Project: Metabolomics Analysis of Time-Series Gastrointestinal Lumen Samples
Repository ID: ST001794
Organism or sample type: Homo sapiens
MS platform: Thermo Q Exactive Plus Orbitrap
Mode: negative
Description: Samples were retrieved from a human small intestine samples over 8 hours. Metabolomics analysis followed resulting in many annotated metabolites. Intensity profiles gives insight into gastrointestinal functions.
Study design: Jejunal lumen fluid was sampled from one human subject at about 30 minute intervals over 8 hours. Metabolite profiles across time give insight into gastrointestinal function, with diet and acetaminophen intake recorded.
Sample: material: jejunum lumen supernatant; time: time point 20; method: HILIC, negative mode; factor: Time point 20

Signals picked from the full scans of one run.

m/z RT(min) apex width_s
162.838 10.31 5.8e5 4
126.879 10.31 1.9e5 4
96.959 10.31 1.7e5 3
92.926 10.31 7.7e4 17
146.937 10.34 2.1e5 4
102.947 10.35 8.6e4 19
96.968 10.35 7.4e4 38
126.879 10.35 1.7e5 2
96.959 10.35 1.4e5 5
191.055 10.37 5.3e5 12
146.937 10.38 2.3e5 2
195.050 10.38 8.0e4 11
102.955 10.38 1.8e5 5
102.947 10.40 9.3e4 2
75.007 10.40 7.4e4 8
146.937 10.40 2.5e5 2
116.024 10.40 7.5e4 19
146.960 10.41 1.7e5 2
164.926 10.42 1.4e5 17
162.838 10.44 5.2e5 8
146.960 10.44 3.3e5 1
136.871 10.44 1.1e5 3
288.936 10.44 1.9e5 9
75.007 10.44 7.8e4 2
136.871 10.46 1.0e5 1
102.947 10.46 9.9e4 4
308.906 10.46 6.5e4 12
146.937 10.47 2.7e5 4
305.917 10.47 8.5e4 14
146.960 10.47 3.8e5 7
632.816 10.47 6.9e4 9
178.948 10.48 1.8e5 20
126.879 10.48 4.6e5 5
434.871 10.48 3.9e5 12
136.908 10.48 2.0e5 8
564.828 10.48 1.1e5 9
502.858 10.48 1.5e5 15
294.884 10.48 1.1e5 27
92.918 10.48 6.9e4 9
89.023 10.49 2.2e5 2
116.024 10.49 7.1e4 12
172.867 10.51 3.6e5 118
146.937 10.51 3.1e5 2
170.832 10.51 2.5e5 52
372.900 10.51 2.4e5 27
168.835 10.51 1.7e5 51
136.871 10.51 1.3e5 6
102.947 10.51 1.1e5 2
134.874 10.51 1.0e5 24
126.879 10.51 5.1e5 3
180.861 10.51 7.9e4 32
146.937 10.54 3.4e5 2
126.879 10.55 4.3e5 2
75.007 10.55 7.9e4 4
450.843 10.55 8.3e4 37
440.888 10.56 7.6e4 35
242.943 10.58 3.1e5 64
102.955 10.58 1.1e5 7
75.007 10.58 7.1e4 2
146.937 10.58 3.8e5 3
146.960 10.58 2.8e5 1
92.918 10.59 6.9e4 35
61.987 10.59 6.7e4 7
180.898 10.60 3.2e5 158
146.960 10.60 2.7e5 4
170.869 10.60 5.3e5 118
128.877 10.60 3.2e5 23
138.905 10.60 7.1e4 51
126.879 10.60 5.1e5 11
136.908 10.60 2.1e5 4
182.895 10.60 1.0e5 155
146.937 10.61 4.2e5 2
75.007 10.62 6.9e4 3
102.947 10.63 1.6e5 7
136.871 10.63 1.2e5 5
136.908 10.64 2.1e5 10
102.955 10.66 1.1e5 1
75.007 10.67 6.9e4 2
146.937 10.67 4.3e5 2
136.871 10.67 9.8e4 3
102.955 10.68 1.1e5 3
89.023 10.71 2.3e5 3
146.937 10.72 4.6e5 2
102.947 10.72 1.8e5 6
320.885 10.72 2.6e5 79
102.955 10.72 1.1e5 2
136.871 10.72 9.1e4 3
164.926 10.74 1.6e5 16
75.007 10.74 7.6e4 4
310.857 10.74 7.1e4 113
388.873 10.74 6.5e4 74
102.947 10.75 1.8e5 3
75.007 10.75 7.1e4 1
126.879 10.78 4.2e5 4
75.007 10.78 7.9e4 3
102.955 10.78 1.2e5 6
146.937 10.79 5.0e5 4
146.937 10.80 5.1e5 1
134.874 10.82 7.1e4 12
128.877 10.82 2.5e5 8
146.937 10.85 5.3e5 2
102.947 10.85 2.0e5 5
136.908 10.85 1.9e5 7
146.960 10.85 1.6e5 8
136.871 10.85 8.1e4 16
75.007 10.86 7.0e4 3
89.023 10.88 2.1e5 4
102.947 10.89 1.9e5 2
146.937 10.90 5.3e5 2
126.879 10.90 3.8e5 2
75.007 10.90 7.2e4 2
102.947 10.92 2.1e5 3
75.007 10.92 7.2e4 1
101.023 10.92 6.6e4 9
102.955 10.93 1.0e5 1
89.023 10.94 2.0e5 2
75.007 10.95 6.7e4 2
162.838 10.96 6.1e5 2
75.007 10.98 7.3e4 2
146.960 11.01 1.3e5 39
102.955 11.01 1.1e5 6
102.947 11.01 2.3e5 4
136.908 11.01 1.8e5 8
162.838 11.01 6.1e5 4
96.968 11.02 6.9e4 11
89.023 11.04 2.2e5 2
136.908 11.06 1.7e5 3
75.007 11.06 7.0e4 6
126.879 11.07 3.8e5 2
310.930 11.07 8.3e4 74
102.955 11.09 9.7e4 2
126.879 11.11 3.7e5 6
128.877 11.11 2.4e5 10
136.908 11.11 1.6e5 8
61.987 11.11 6.8e4 3
136.871 11.11 6.5e4 2
102.955 11.12 1.1e5 5
96.968 11.12 7.2e4 5
96.968 11.14 7.5e4 4
75.007 11.15 7.2e4 3
89.023 11.19 2.1e5 7
102.947 11.19 2.2e5 4
102.955 11.19 9.2e4 1
146.937 11.20 6.0e5 5
136.871 11.20 6.9e4 7
102.947 11.24 2.2e5 5
75.007 11.25 7.2e4 6
89.023 11.26 2.1e5 9
102.955 11.27 8.9e4 1
132.866 11.28 5.2e5 67
126.879 11.28 3.9e5 6
136.908 11.28 1.6e5 11
136.871 11.28 6.9e4 4
102.947 11.31 2.2e5 3
102.947 11.34 2.3e5 2
102.955 11.34 8.8e4 3
126.879 11.34 3.8e5 5
75.007 11.35 7.0e4 6
102.955 11.36 9.5e4 5
152.977 11.40 1.3e5 15
75.007 11.40 6.5e4 3
102.947 11.41 2.4e5 1
126.879 11.43 3.7e5 2
136.908 11.43 1.5e5 5
96.968 11.43 8.4e4 9
132.866 11.44 5.0e5 8
152.977 11.44 1.4e5 3
102.955 11.44 8.1e4 1
126.879 11.47 3.8e5 3
89.023 11.48 2.1e5 9
152.977 11.48 1.4e5 2
102.947 11.49 2.1e5 2
96.968 11.49 7.9e4 6
75.007 11.49 6.7e4 2
126.879 11.50 3.9e5 4
128.877 11.50 2.5e5 22
152.977 11.50 1.7e5 2
102.947 11.51 2.4e5 2
75.007 11.52 7.4e4 3
89.023 11.54 2.1e5 9
152.977 11.54 1.8e5 2
136.908 11.55 1.6e5 5
128.973 11.56 7.9e4 9
75.007 11.56 7.1e4 2
102.947 11.57 2.4e5 3
126.879 11.59 3.7e5 5
102.947 11.62 2.6e5 4
128.877 11.62 2.4e5 6
152.977 11.62 2.3e5 5
96.968 11.62 8.2e4 7
136.908 11.62 1.5e5 24
126.879 11.64 3.6e5 1
126.879 11.66 3.7e5 3
152.977 11.68 2.3e5 3
75.007 11.68 6.9e4 5
128.877 11.70 2.2e5 2
102.947 11.71 2.4e5 2
96.968 11.71 7.8e4 7
126.879 11.71 3.7e5 3
152.977 11.73 2.7e5 3
154.973 11.74 3.4e5 17
128.973 11.74 1.1e5 20
102.947 11.74 2.7e5 14
116.024 11.74 7.0e4 8
336.858 11.75 6.7e4 82
230.955 11.76 5.9e5 41
206.972 11.76 5.2e5 33
204.955 11.76 1.7e5 45
306.937 11.76 6.8e4 65
152.977 11.76 2.9e5 2
228.959 11.76 1.8e5 37
210.949 11.76 6.7e4 34
128.877 11.78 2.3e5 6
75.007 11.80 7.5e4 3
75.007 11.82 7.1e4 2
75.007 11.85 6.6e4 1
128.877 11.85 2.2e5 7
136.862 11.85 1.7e5 145
164.835 11.85 4.6e5 119
126.879 11.85 3.4e5 4
158.845 11.85 1.0e5 138
102.955 11.85 9.0e4 4
132.866 11.86 5.6e5 43
75.007 11.89 7.3e4 3
134.864 11.90 4.5e5 148
128.973 11.91 8.5e4 2
102.955 11.92 1.0e5 3
152.977 11.93 1.8e5 7
102.955 11.94 1.0e5 1
102.947 11.95 2.2e5 1
128.877 11.95 2.0e5 3
178.956 11.95 8.2e4 50
75.007 11.98 6.4e4 1
126.879 11.99 3.0e5 3
128.877 12.00 1.9e5 3
75.007 12.01 7.3e4 2
146.937 12.03 6.1e5 2
128.877 12.03 1.8e5 4
152.977 12.03 1.3e5 11
136.908 12.04 1.3e5 4
146.937 12.06 6.0e5 4
75.007 12.08 6.5e4 2
102.955 12.09 1.5e5 9
61.987 12.09 6.8e4 11
126.879 12.11 2.8e5 3
102.947 12.11 2.1e5 2
75.007 12.11 7.2e4 2
128.877 12.12 1.7e5 1
128.877 12.13 1.8e5 4
146.937 12.15 5.6e5 2
102.947 12.15 2.0e5 10
92.926 12.15 7.1e4 14
61.987 12.16 7.3e4 3
126.879 12.16 2.7e5 2
75.007 12.16 7.0e4 2
146.937 12.18 5.6e5 1
75.007 12.19 6.4e4 1
126.879 12.21 2.5e5 4
75.007 12.22 6.5e4 2
128.877 12.22 1.6e5 4
116.024 12.23 7.1e4 9
65.013 12.23 6.7e4 18
104.952 12.25 6.5e4 3
128.877 12.26 1.5e5 3
92.926 12.26 1.0e5 7
146.937 12.27 5.3e5 3
102.955 12.28 2.0e5 3
102.947 12.30 1.7e5 2
75.007 12.31 8.0e4 3
146.937 12.31 5.2e5 2
258.915 12.31 1.2e5 116
132.866 12.32 4.5e5 2
126.879 12.32 2.2e5 1
128.877 12.32 1.5e5 14
104.952 12.32 7.4e4 5
102.955 12.33 2.3e5 1
146.937 12.35 5.0e5 1
126.879 12.35 2.1e5 1
136.908 12.35 1.3e5 10
75.007 12.38 7.2e4 1
146.937 12.38 4.8e5 2
102.947 12.39 1.7e5 4
126.879 12.40 2.2e5 5
104.953 12.40 7.1e4 1
75.007 12.41 6.6e4 2
132.866 12.43 4.3e5 5
136.908 12.43 1.2e5 45
132.866 12.44 3.9e5 2
146.937 12.46 4.6e5 2
126.879 12.46 2.0e5 3
75.007 12.48 7.4e4 4
146.937 12.48 4.4e5 2
102.947 12.48 1.6e5 1
132.866 12.49 3.8e5 1
102.955 12.49 2.8e5 3
102.947 12.50 1.5e5 1
126.879 12.51 1.9e5 1
75.007 12.51 6.9e4 1
132.866 12.51 4.0e5 18
102.947 12.51 1.4e5 1
220.852 12.51 1.2e5 71
146.937 12.53 4.3e5 6
75.007 12.53 8.3e4 1
126.879 12.54 1.8e5 2
128.877 12.54 1.2e5 3
75.007 12.56 6.6e4 2
126.879 12.58 1.9e5 3
75.007 12.58 6.7e4 2
128.877 12.59 1.1e5 3
96.968 12.59 8.7e4 94
326.902 12.59 8.3e4 76
102.947 12.60 1.4e5 5
75.007 12.60 6.4e4 1
146.937 12.61 3.8e5 4
89.023 12.61 2.3e5 38
94.924 12.61 1.3e5 8
75.007 12.61 6.8e4 1
126.879 12.62 1.8e5 3
128.877 12.64 1.1e5 3
116.927 12.65 7.3e4 1
222.849 12.65 8.6e4 73
240.910 12.66 1.1e5 96
119.945 12.67 6.6e4 21
92.926 12.70 2.1e5 22
75.007 12.70 7.3e4 2
102.947 12.70 1.3e5 2
146.937 12.71 3.6e5 2
75.007 12.72 6.5e4 1
75.007 12.74 6.7e4 1
94.924 12.74 1.5e5 2
92.926 12.75 2.4e5 3
102.947 12.75 1.2e5 3
146.937 12.77 3.4e5 6
94.924 12.77 1.6e5 2
128.877 12.77 1.1e5 1
75.007 12.77 7.1e4 3
102.955 12.78 3.7e5 18
119.945 12.79 7.6e4 4
61.987 12.79 1.2e5 2
102.947 12.80 1.1e5 3
94.924 12.80 1.7e5 3
132.866 12.81 3.5e5 10
126.879 12.81 1.5e5 7
116.024 12.81 6.7e4 43
119.945 12.81 7.2e4 2
92.926 12.82 2.6e5 3
65.013 12.82 8.4e4 24
75.007 12.82 7.1e4 1
102.947 12.83 1.1e5 2
94.924 12.84 1.8e5 3
75.007 12.85 6.9e4 3
102.947 12.86 1.1e5 3
146.937 12.86 3.2e5 1
94.924 12.87 1.9e5 2
146.937 12.88 3.0e5 4
119.945 12.90 8.2e4 6
75.007 12.90 7.4e4 7
102.955 12.91 4.0e5 9
61.987 12.91 1.3e5 5
126.879 12.92 1.4e5 4
65.013 12.94 9.8e4 7
61.987 12.94 1.3e5 1
102.955 12.94 3.9e5 1
92.926 12.94 3.2e5 8
102.947 12.95 9.8e4 3
102.955 12.96 4.2e5 1
92.926 12.96 3.4e5 2
94.924 12.96 2.3e5 8
126.879 12.97 1.2e5 2
92.926 12.99 3.4e5 2
132.866 12.99 3.4e5 5
128.877 12.99 7.9e4 20
61.987 12.99 1.4e5 4
104.952 13.00 1.4e5 10
75.007 13.00 7.1e4 3
116.927 13.02 1.5e5 16
146.937 13.02 2.4e5 2
92.926 13.03 3.5e5 1
94.924 13.03 2.3e5 1
146.937 13.05 2.4e5 2
65.013 13.05 1.1e5 9
94.924 13.05 2.3e5 1
61.987 13.05 1.5e5 2
116.927 13.06 1.6e5 2
102.955 13.07 4.3e5 6
248.960 13.07 1.1e5 83
75.007 13.07 7.3e4 5
126.879 13.09 1.0e5 3
132.866 13.09 3.1e5 8
94.924 13.10 2.5e5 3
146.937 13.10 2.1e5 2
126.879 13.11 1.0e5 3
104.952 13.12 1.5e5 2
65.013 13.12 1.0e5 3
94.924 13.12 2.6e5 2
92.926 13.13 3.9e5 3
164.835 13.13 3.8e5 29
102.947 13.15 7.7e4 19
126.879 13.15 9.1e4 1
146.937 13.16 2.0e5 1
